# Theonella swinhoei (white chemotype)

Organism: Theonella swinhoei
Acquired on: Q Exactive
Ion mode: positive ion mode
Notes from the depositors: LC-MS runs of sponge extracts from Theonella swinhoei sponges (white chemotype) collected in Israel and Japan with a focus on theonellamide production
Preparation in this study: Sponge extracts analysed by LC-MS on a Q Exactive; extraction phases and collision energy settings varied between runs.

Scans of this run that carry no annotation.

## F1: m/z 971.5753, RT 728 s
216.220,40
302.367,49
326.204,45
343.012,49
548.524,53
614.895,60
765.135,49
898.056,68
919.064,64
920.035,204
920.544,231
921.042,273
921.546,74
927.583,637
928.082,746
928.583,791
929.080,293
929.559,236
942.036,90
942.546,203
949.582,875
950.081,999
950.577,806
951.081,339
951.594,205
952.076,73

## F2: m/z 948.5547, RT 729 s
875.020,93
875.522,260
876.031,151
883.020,76
888.522,170
895.551,94
897.023,694
897.518,775
898.013,592
898.518,290
903.552,162
904.059,173
904.565,987
905.061,925
905.561,703
906.060,391
906.564,252
907.062,165
919.015,429
919.513,428
920.018,307
920.523,196
926.554,857
927.059,999
927.561,592
928.062,437
928.564,275
948.542,318

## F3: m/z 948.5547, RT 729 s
799.944,89
875.020,110
876.034,264
888.516,116
897.028,647
897.522,625
898.015,469
898.509,486
904.058,131
904.565,543
905.061,852
905.573,611
906.067,429
906.570,97
907.070,103
918.040,90
919.022,327
919.519,559
920.023,452
926.553,966
927.059,999
927.554,753
928.056,382
928.544,197
929.051,79
929.535,98
930.046,82
948.541,122

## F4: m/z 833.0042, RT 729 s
123.080,88
123.921,32
147.116,53
159.116,31
161.133,45
183.138,286
209.097,48
210.059,42
223.169,111
230.097,42
245.016,43
263.200,82
307.228,40
326.321,42
537.045,66
809.508,58
810.495,80
811.510,89
812.017,105
813.010,78
831.448,999

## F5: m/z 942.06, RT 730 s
867.526,124
881.300,107
888.544,53
889.025,56
889.519,99
890.516,44
896.057,156
896.562,868
897.067,999
897.566,747
898.059,318
898.572,201
899.066,44
899.305,144
900.317,37
911.033,49
912.007,54
918.558,226
919.060,133
919.561,212
920.061,182
920.558,96
940.551,54
942.057,44

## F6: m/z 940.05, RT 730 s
867.030,72
867.529,57
886.544,56
887.055,82
889.021,68
889.522,79
890.014,56
894.546,76
895.046,69
895.558,349
896.060,399
896.563,999
897.065,803
897.564,556
898.065,214
898.561,48
914.572,30
917.555,72
918.052,64
918.554,202
919.060,148
919.555,149
920.056,59

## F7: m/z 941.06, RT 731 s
866.023,30
867.020,33
867.522,90
887.051,82
887.564,43
889.020,79
889.527,116
890.030,93
895.557,264
896.059,418
896.563,921
897.066,999
897.565,645
898.062,378
898.572,163
899.305,39
912.025,84
917.549,38
918.053,88
918.563,250
919.061,194
919.556,210
920.055,88
920.547,88
941.059,132

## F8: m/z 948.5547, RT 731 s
875.016,108
875.524,106
883.022,88
884.029,93
895.551,198
897.027,521
897.520,666
898.022,277
898.525,80
903.554,381
904.055,253
904.560,811
905.062,810
905.568,827
906.061,435
906.568,183
917.047,97
918.047,91
919.013,458
919.518,404
920.011,346
920.524,90
926.559,935
927.062,999
927.560,872
928.060,373
928.535,83
948.569,329

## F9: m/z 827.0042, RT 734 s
121.101,133
123.080,250
125.096,197
126.983,109
147.116,239
163.111,130
183.138,999
186.107,172
208.867,147
223.169,997
230.093,174
245.190,188
263.201,690
424.225,190
802.518,262
812.022,867
817.427,268

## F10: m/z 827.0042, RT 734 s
123.080,380
129.090,154
161.131,273
163.112,181
183.137,999
223.168,221
263.201,226
337.402,222
363.807,225
377.802,227
810.499,468
811.504,337
812.016,424
816.494,330
824.501,367

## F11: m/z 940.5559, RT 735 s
866.018,32
867.027,34
887.536,45
889.031,39
889.524,128
890.024,31
895.558,266
896.059,274
896.564,855
897.066,999
897.564,700
898.065,339
898.564,94
909.047,37
917.543,142
918.058,79
918.559,125
919.061,144
919.554,184
920.057,41
940.547,99

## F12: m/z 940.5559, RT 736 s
867.530,46
868.036,40
889.023,44
889.523,39
890.523,30
895.560,329
896.055,187
896.563,999
897.064,978
897.565,593
898.066,349
898.572,175
899.065,33
911.519,47
918.556,131
919.063,169
919.555,169
920.064,82
920.549,33
940.551,107

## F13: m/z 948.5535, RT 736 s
535.647,67
854.003,74
876.017,75
888.033,71
897.028,253
897.516,186
898.021,267
898.530,96
899.015,77
904.059,76
904.564,844
905.068,783
905.562,718
906.056,333
906.561,71
910.015,79
918.053,194
918.549,80
919.014,224
919.515,270
920.030,90
920.530,87
926.561,999
927.059,949
927.562,785
928.064,611
928.560,234
929.565,69

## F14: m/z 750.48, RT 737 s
223.169,99
432.132,55
505.777,62
507.663,59
690.254,55
706.451,115
707.444,89
734.485,75
748.491,266
750.475,999

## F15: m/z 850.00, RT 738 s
151.112,187
159.159,203
183.137,440
223.169,999
249.926,233
263.200,332
303.046,242
323.180,234
331.029,240
429.701,361
830.001,416
830.504,350
831.439,394
832.466,380
848.452,313

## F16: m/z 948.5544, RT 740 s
880.582,57
883.516,59
889.018,77
895.561,73
896.061,87
896.550,77
897.023,223
897.516,316
898.019,296
898.528,171
904.562,686
905.065,999
905.564,783
906.067,520
906.560,215
917.559,142
918.556,75
919.027,80
919.520,370
920.010,261
920.524,155
921.010,59
926.555,591
927.057,804
927.555,812
928.058,406
928.553,213
948.553,315

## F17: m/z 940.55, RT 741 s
281.009,38
462.263,48
507.489,38
524.164,36
592.054,42
631.689,45
858.526,53
867.018,77
867.525,72
868.023,75
889.028,187
889.528,164
890.015,75
895.066,71
895.555,361
896.055,335
896.561,999
897.064,880
897.566,630
898.065,377
898.582,56
918.041,64
918.547,147
919.066,177
940.542,72

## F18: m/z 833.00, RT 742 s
121.101,45
123.080,96
135.116,47
155.857,49
179.143,59
183.137,297
186.106,62
223.169,346
224.981,66
263.200,90
267.231,121
282.818,59
378.399,63
740.950,85
811.004,106
824.494,100
831.450,999

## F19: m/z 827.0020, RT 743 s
120.882,295
131.084,291
181.122,427
183.138,690
223.169,999
326.802,430
377.313,555
483.011,530

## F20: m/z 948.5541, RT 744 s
732.904,75
875.023,180
876.023,108
883.522,318
884.025,79
896.057,79
896.531,132
897.019,723
897.519,699
898.021,518
898.527,308
904.062,91
904.565,792
905.061,999
905.562,901
906.065,348
919.020,379
919.518,518
920.017,678
920.516,384
926.559,609
927.058,922
927.562,697
928.067,445
928.564,209
929.066,112
929.556,74
948.555,338

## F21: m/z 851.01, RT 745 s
183.137,82
223.170,180
263.199,39
299.793,31
418.760,36
443.944,38
540.885,36
581.265,47
606.282,246
617.767,43
620.797,49
749.315,47
765.305,645
766.308,81
790.371,77
793.156,42
793.288,250
808.381,999
808.520,55
809.387,193
820.347,55
831.002,139
832.458,46
849.450,83

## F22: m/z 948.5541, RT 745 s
875.026,124
875.528,134
883.025,121
883.525,140
897.021,562
897.522,532
898.023,357
898.522,216
903.554,143
904.054,135
904.562,657
905.064,643
905.563,552
906.059,217
906.563,109
910.512,123
918.051,152
919.015,464
919.519,594
920.011,358
920.512,210
921.017,138
926.557,723
927.058,999
927.560,623
928.061,390
928.562,169
948.552,389

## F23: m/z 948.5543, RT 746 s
875.025,160
875.525,216
883.025,161
895.557,152
896.050,74
897.026,517
897.521,877
898.027,408
898.523,271
899.024,133
904.056,133
904.562,862
905.064,786
905.560,647
906.062,376
906.563,202
917.556,69
919.020,360
919.518,511
920.016,348
920.517,203
921.021,125
926.564,628
927.060,999
927.560,797
928.061,332
928.560,189
948.553,509

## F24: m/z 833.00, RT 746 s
123.080,312
125.096,71
133.101,83
139.112,79
147.116,74
149.132,84
161.132,77
179.106,69
183.138,838
186.106,74
187.148,68
219.173,72
223.169,495
230.096,92
263.200,178
267.231,193
291.169,84
301.136,70
387.291,78
513.984,90
647.733,82
677.596,105
686.450,102
799.992,120
811.012,118
815.987,113
816.506,121
831.442,999

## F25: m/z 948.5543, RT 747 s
875.024,104
875.524,142
888.519,130
889.024,95
896.048,102
897.022,470
897.522,677
898.025,452
898.527,238
903.551,84
904.562,947
905.064,910
905.564,696
906.064,390
906.560,85
910.013,106
917.556,154
918.047,134
919.017,431
919.516,480
920.019,279
920.526,136
926.560,781
927.057,999
927.558,626
928.058,364
928.563,105
948.551,341

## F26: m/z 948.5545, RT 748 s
875.021,131
875.526,131
876.024,92
888.530,106
895.554,93
897.025,368
897.524,598
898.023,468
898.518,222
899.020,108
904.563,713
905.064,999
905.562,841
906.062,451
906.556,205
911.020,99
917.552,101
918.066,181
919.018,353
919.520,461
920.019,345
920.516,209
926.558,617
927.058,892
927.560,864
928.062,383
928.556,267
948.563,205

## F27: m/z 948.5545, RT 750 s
875.025,137
875.527,112
876.023,103
895.557,88
897.021,524
897.523,593
898.022,484
898.525,205
899.019,110
904.562,780
905.063,880
905.564,602
906.065,349
906.561,173
917.556,98
918.047,132
918.549,76
919.017,438
919.519,459
920.020,310
920.515,157
926.558,831
927.058,999
927.559,762
928.060,386
928.566,203
929.055,77
948.554,172

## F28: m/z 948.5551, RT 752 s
875.534,67
878.024,67
896.548,86
897.023,389
897.527,472
898.029,428
898.528,157
899.033,73
904.565,613
905.064,881
905.565,736
906.071,391
906.556,193
919.023,245
919.516,347
920.026,382
920.524,72
921.019,91
926.559,758
927.056,999
927.558,799
928.059,518
928.565,216
929.067,74
929.558,181
930.045,149
939.546,72
948.548,356

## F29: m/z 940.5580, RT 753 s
888.047,33
889.532,61
890.021,57
890.516,33
895.555,93
896.056,91
896.565,945
897.067,999
897.568,661
898.066,359
898.580,134
911.028,33
918.558,249
919.060,319
919.561,278
920.052,95
920.561,69
940.551,165

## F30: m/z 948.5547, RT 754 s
414.499,74
523.292,142
524.294,136
662.390,74
889.031,109
895.554,130
896.051,236
897.028,345
897.526,467
898.022,148
903.554,259
904.052,117
904.566,686
905.063,820
905.559,613
906.064,269
910.007,95
918.052,118
919.027,350
919.523,409
920.020,115
920.513,123
926.560,651
927.055,999
927.557,832
928.060,381
928.560,290
948.551,386

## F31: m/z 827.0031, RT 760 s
121.101,84
123.080,162
129.091,75
133.101,78
135.117,96
139.111,90
147.116,103
149.132,88
155.106,92
161.132,74
175.148,98
183.138,999
186.106,90
223.169,716
263.200,429
267.231,123
290.894,74
307.227,79
389.964,84
625.856,93
678.574,82
792.476,106
802.990,113
805.003,97
806.977,129
817.493,131
818.004,347
818.495,411

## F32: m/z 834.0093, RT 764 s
123.080,391
135.116,103
149.132,135
177.163,96
183.138,999
184.142,96
186.105,113
191.142,126
221.153,106
223.168,984
230.095,280
245.190,102
263.201,567
267.231,283
799.980,130
810.990,112
811.508,144
812.014,128
814.501,104
815.493,109
815.995,151
816.502,271
824.987,109
825.502,291
826.006,281
826.509,270
832.463,143
834.007,507

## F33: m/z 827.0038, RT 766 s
121.101,89
123.080,300
129.091,69
135.116,80
145.100,75
147.116,107
147.856,53
149.132,73
155.106,68
161.132,80
171.057,51
183.138,692
191.143,80
205.158,75
215.163,111
223.168,999
224.171,99
230.095,102
235.204,76
263.199,434
264.204,77
267.231,88
307.226,83
421.749,122
457.516,105
783.454,119
805.989,110
818.493,128

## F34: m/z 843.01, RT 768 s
123.080,472
135.117,110
144.072,68
147.117,87
148.152,75
151.111,107
181.121,94
183.137,804
191.141,116
223.169,822
230.095,160
263.200,194
264.203,141
267.231,192
594.592,133
598.234,118
692.857,130
737.427,137
792.464,146
799.494,177
800.508,508
815.475,158
821.994,172
822.513,265
822.997,999
823.499,561
834.493,164

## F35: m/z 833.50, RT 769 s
123.080,143
183.138,663
223.169,461
263.200,310
267.232,169
682.884,158
683.391,141
691.889,168
692.390,184
790.978,152
791.478,220
799.983,408
800.490,345
800.990,287
806.992,179
807.992,215
808.991,266
809.488,273
809.994,227
815.488,135
815.997,513
816.500,492
817.000,382
817.496,220
825.000,918
825.503,999
826.005,588
826.507,256

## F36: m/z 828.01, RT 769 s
121.101,71
123.080,232
125.096,81
129.091,62
135.117,59
139.111,68
147.116,153
149.132,72
155.106,74
165.126,68
175.148,61
183.138,777
191.142,60
215.164,63
223.169,999
224.172,79
227.179,71
261.186,69
263.200,312
267.231,140
373.271,73
429.747,84
430.756,66
441.321,146
582.296,61
783.446,532
806.997,68
807.488,62

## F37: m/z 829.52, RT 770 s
123.080,109
125.096,68
139.111,69
147.116,105
155.106,114
161.132,59
165.127,101
179.106,71
179.143,61
183.138,696
184.141,69
205.159,65
215.163,80
223.168,999
224.172,138
230.095,102
263.201,271
267.232,81
378.251,75
405.298,125
423.310,84
466.755,72
626.310,76
710.182,65
737.446,105
783.447,709
784.454,310
807.503,108

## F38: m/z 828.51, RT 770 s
123.080,172
125.096,49
147.116,63
149.132,49
161.132,69
163.111,65
165.127,67
183.137,778
184.141,87
215.163,69
223.169,999
224.172,101
261.185,55
263.201,343
267.233,68
271.206,47
355.259,46
405.299,107
441.320,189
443.322,55
658.388,65
673.420,51
733.593,50
783.450,316
784.463,85
808.984,55
826.500,62
828.506,110

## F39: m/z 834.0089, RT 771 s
123.080,293
129.091,143
149.132,121
183.138,999
184.140,146
223.169,801
224.173,122
230.095,341
263.200,528
264.203,119
267.231,376
683.392,111
691.888,119
783.984,123
799.980,109
800.481,307
809.485,275
814.014,146
814.511,120
815.006,435
815.503,511
815.996,512
816.504,384
816.995,128
824.998,480
825.501,636
826.004,395
834.008,382

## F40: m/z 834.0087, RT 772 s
121.101,195
123.080,381
135.117,181
147.116,207
149.132,194
155.106,201
183.138,999
223.169,686
230.095,177
245.189,162
263.199,541
267.231,346
612.328,183
783.973,176
784.467,236
799.979,377
800.489,278
808.986,325
809.485,240
814.500,218
815.997,190
816.505,270
816.997,220
825.001,467
825.503,520
826.005,333
826.506,218
834.008,771

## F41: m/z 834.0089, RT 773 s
123.080,273
135.117,213
139.111,160
147.116,176
149.132,233
161.132,172
165.127,166
183.138,999
223.169,710
230.095,228
245.190,161
263.200,599
267.231,473
373.273,171
612.331,173
783.965,173
784.470,208
799.982,241
800.480,313
808.990,193
809.483,247
815.004,180
815.995,177
816.503,375
825.006,472
825.504,612
826.006,340
834.004,701

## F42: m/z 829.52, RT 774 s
123.080,90
147.116,73
155.107,87
165.127,77
175.148,67
181.123,52
183.137,723
184.141,73
205.159,55
215.163,132
223.169,999
224.171,133
230.095,65
251.200,57
261.185,68
263.200,257
267.231,67
339.250,54
373.272,73
405.299,164
421.755,52
425.306,59
438.205,66
441.320,220
457.329,60
475.341,166
806.990,63
809.002,88

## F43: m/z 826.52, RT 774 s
121.101,76
123.080,280
129.091,65
147.116,69
155.106,72
165.127,76
183.138,893
184.141,125
191.143,69
215.163,126
223.169,999
224.172,71
263.200,252
267.231,171
373.271,67
405.300,164
423.308,69
441.321,292
475.341,180
744.972,72
799.974,60
806.987,217
807.482,63
815.493,132
815.995,202
816.496,137
824.497,247
825.002,295

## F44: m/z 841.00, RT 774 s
119.085,46
121.101,40
123.080,111
125.096,41
133.102,54
135.117,71
135.969,50
139.112,46
147.116,88
178.146,44
183.138,529
191.143,75
223.169,513
230.095,91
254.057,56
263.201,272
267.232,87
644.104,107
799.494,91
810.467,81
817.001,547
817.505,999
818.010,973
818.513,939
819.010,342
819.510,158
833.499,148

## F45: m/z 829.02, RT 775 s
121.101,62
123.080,170
147.116,47
149.132,47
155.106,58
161.132,46
183.138,682
184.141,135
215.163,76
223.169,999
224.172,164
230.096,62
251.200,61
261.184,58
263.200,317
267.231,136
289.215,67
373.272,72
405.299,141
422.255,56
441.321,250
457.329,56
475.343,76
582.319,68
634.390,54
640.357,49
678.377,49
807.994,48

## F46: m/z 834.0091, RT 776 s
121.101,172
123.080,322
147.116,197
149.132,158
183.137,999
191.143,180
223.168,601
263.200,538
264.203,160
267.231,403
323.148,158
775.468,224
800.481,157
800.986,165
808.983,158
809.487,255
809.991,161
814.497,186
815.001,250
815.498,384
815.998,322
816.500,238
816.997,279
825.001,218
825.506,480
826.008,435
829.520,157
834.011,372

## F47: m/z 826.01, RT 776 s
123.080,347
135.117,86
139.111,97
145.101,77
147.116,108
149.132,83
155.107,93
163.111,110
165.127,105
181.122,89
183.137,999
223.169,955
245.189,78
261.185,88
263.201,387
267.231,194
373.275,94
405.300,84
441.320,256
790.976,90
793.487,101
796.487,88
806.486,171
816.002,349
816.493,97
817.008,165
824.497,88
825.998,194

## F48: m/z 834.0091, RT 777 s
121.101,156
123.080,299
135.116,157
147.117,229
149.132,244
155.106,183
161.132,151
183.138,999
191.142,177
223.169,670
230.096,255
263.200,641
267.231,378
373.273,204
612.324,188
775.472,204
796.481,154
800.484,231
808.984,170
809.487,160
814.501,165
815.996,188
816.495,172
824.998,406
825.501,441
826.010,357
828.517,185
834.008,827

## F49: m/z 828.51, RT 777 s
123.080,162
125.096,105
147.116,122
155.107,137
165.127,67
183.138,947
184.141,109
191.142,64
215.163,110
223.169,999
224.172,147
261.184,64
263.200,312
267.231,108
289.214,107
307.225,104
373.273,101
405.299,126
421.750,96
430.756,126
431.258,66
441.321,246
442.326,103
475.340,112
582.320,119
626.307,134
807.997,134
828.500,116

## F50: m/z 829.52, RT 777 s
123.080,158
147.117,68
155.106,110
161.132,55
165.128,54
183.138,686
184.141,67
215.163,104
223.169,999
224.172,121
261.184,68
263.201,220
267.230,123
289.215,60
373.272,57
405.297,117
421.750,101
430.757,51
441.321,172
475.339,63
582.317,58
620.332,53
626.309,103
634.383,54
678.380,53
807.997,84
808.497,116
808.994,66

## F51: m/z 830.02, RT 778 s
123.080,165
145.100,62
147.116,78
155.106,59
165.127,82
183.138,805
184.141,76
191.143,79
205.160,60
215.163,89
223.169,999
224.172,169
261.184,71
263.199,260
267.231,79
289.216,65
405.298,60
423.310,67
430.756,148
438.208,63
441.319,154
443.315,63
582.317,70
626.308,145
808.006,66
808.502,132
809.002,78
809.501,150
